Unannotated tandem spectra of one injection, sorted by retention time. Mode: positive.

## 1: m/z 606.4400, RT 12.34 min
546.3834 25
494.2799 14
434.2989 24
336.1804 8
322.1651 100
304.1540 22
276.1595 28
258.1488 7
226.0796 21
225.0764 34
217.1230 8
207.0653 15
179.0703 7
161.0598 10

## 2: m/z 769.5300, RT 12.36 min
769.5350 92
597.3905 7
519.3680 9
477.3188 11
445.2712 7
421.2562 11
389.2092 16
388.2465 100
345.2179 97
317.2230 16
317.1867 11
303.2064 45
276.1203 7
194.1176 7

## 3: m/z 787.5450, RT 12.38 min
787.5435 100
727.6456 4
727.5238 73
705.5433 18
615.3995 5
593.4181 4
485.3384 4
323.1611 5
305.1497 25
277.1548 11
259.1443 9
226.9527 11
193.1332 7
158.9641 7

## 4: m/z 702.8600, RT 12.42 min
430.9152 5
362.9267 20
294.9397 5
226.9520 100
158.9644 54
90.9768 39

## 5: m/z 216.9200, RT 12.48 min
90.9768 28
80.9481 100

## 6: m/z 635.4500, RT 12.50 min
635.4500 97
523.3248 12
362.9274 11
227.9556 6
226.9520 100
158.9643 55
90.9768 46

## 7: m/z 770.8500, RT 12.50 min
430.9139 11
362.9272 24
294.9393 5
226.9519 100
158.9643 49
90.9767 36

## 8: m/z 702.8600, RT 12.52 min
430.9150 5
362.9268 21
294.9381 5
226.9519 100
158.9643 52
90.9767 37

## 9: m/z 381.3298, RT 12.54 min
381.3302 100
365.2988 2
363.3190 7
354.1272 1
347.2882 2
147.0220 1
145.0429 17
131.0270 2
129.0479 15

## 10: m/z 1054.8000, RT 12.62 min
540.3976 62
539.3970 99
538.3988 100
537.3952 65
355.0703 6
299.0615 10
239.0963 10
167.0558 5
91.0575 8

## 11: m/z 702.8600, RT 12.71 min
362.9268 19
294.9388 5
226.9519 100
158.9644 48
90.9767 39

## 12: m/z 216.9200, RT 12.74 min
90.9768 28
80.9481 100

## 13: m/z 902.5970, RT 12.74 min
902.5958 100
842.5789 20
730.4514 6
670.4221 5
527.4661 4
406.1830 4
388.1763 6
360.1821 5
342.1715 14
324.1588 5
314.1758 11
296.1642 14
268.1682 4
226.9522 5

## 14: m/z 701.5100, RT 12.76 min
701.5085 100
589.3846 10
505.3261 1
488.2989 1
487.3160 4
460.3083 1
459.3209 13
431.2538 3
376.1731 4
375.1901 10
347.1953 1
320.1826 2
319.1284 1
302.1726 1

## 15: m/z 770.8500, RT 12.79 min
430.9143 10
362.9270 21
294.9382 4
226.9519 100
158.9643 49
90.9768 35

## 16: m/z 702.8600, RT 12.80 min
430.9141 5
362.9271 19
294.9376 4
226.9519 100
158.9643 57
90.9768 41

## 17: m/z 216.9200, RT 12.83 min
90.9768 28
80.9481 100

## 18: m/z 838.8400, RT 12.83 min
430.9144 21
362.9273 29
226.9520 100
158.9644 45
90.9767 30

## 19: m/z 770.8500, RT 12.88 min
430.9140 11
362.9273 19
294.9398 5
226.9520 100
158.9644 52
90.9767 34

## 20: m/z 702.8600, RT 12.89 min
430.9147 4
362.9269 21
294.9383 5
226.9520 100
158.9643 52
90.9768 41

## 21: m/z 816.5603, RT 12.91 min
816.5626 100
756.5356 13
644.4153 12
561.3444 3
391.2846 3
380.1713 3
362.1626 6
338.1600 3
316.1563 4
293.1717 34
288.1604 7
283.1228 3
270.1495 3
226.9516 2

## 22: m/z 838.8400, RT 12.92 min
430.9145 21
362.9273 26
294.9391 5
226.9520 100
158.9644 46
90.9768 29

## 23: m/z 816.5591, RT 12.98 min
816.5602 100
756.5367 18
644.4163 9
477.3189 3
380.1692 3
362.1605 4
334.1661 3
316.1540 7
298.1427 3
293.1714 4
288.1615 3
283.1181 14
270.1502 7
265.1064 2

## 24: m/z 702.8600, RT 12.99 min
430.9150 5
362.9271 19
294.9389 5
226.9519 100
158.9643 51
90.9767 37

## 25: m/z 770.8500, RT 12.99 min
430.9136 10
362.9275 22
294.9389 4
226.9519 100
158.9643 54
90.9767 36

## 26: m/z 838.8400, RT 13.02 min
430.9136 21
362.9272 29
294.9388 5
226.9519 100
158.9643 46
90.9768 29

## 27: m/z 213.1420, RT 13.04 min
213.1421 100
197.1107 9
195.1315 18
179.0999 6
147.0223 3
145.0430 31
131.0274 6
129.0480 19

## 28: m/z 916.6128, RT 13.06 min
916.6141 100
856.5918 15
854.2041 4
744.4722 4
378.1914 7
360.1828 12
342.1712 4
332.1858 19
314.1740 25
296.1647 12
286.1798 13
226.9526 19
158.9642 15
90.9769 21

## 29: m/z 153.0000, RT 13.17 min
140.9755 10
135.9703 17
129.9791 60
117.9596 29
112.0180 23
111.9684 100
106.9630 7
101.0114 12
100.0143 19
98.0074 48
97.0096 7
89.0021 90
88.9525 28
88.0044 13

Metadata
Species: Pseudo-nitzschia delicatissima
Instrument: Q-Exactive
Preparation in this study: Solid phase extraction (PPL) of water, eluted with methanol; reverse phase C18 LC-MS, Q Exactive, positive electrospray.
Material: culture dissolved organic matter
Extract: unfiltered
Dataset: Pseudonitzschia Metabolomes
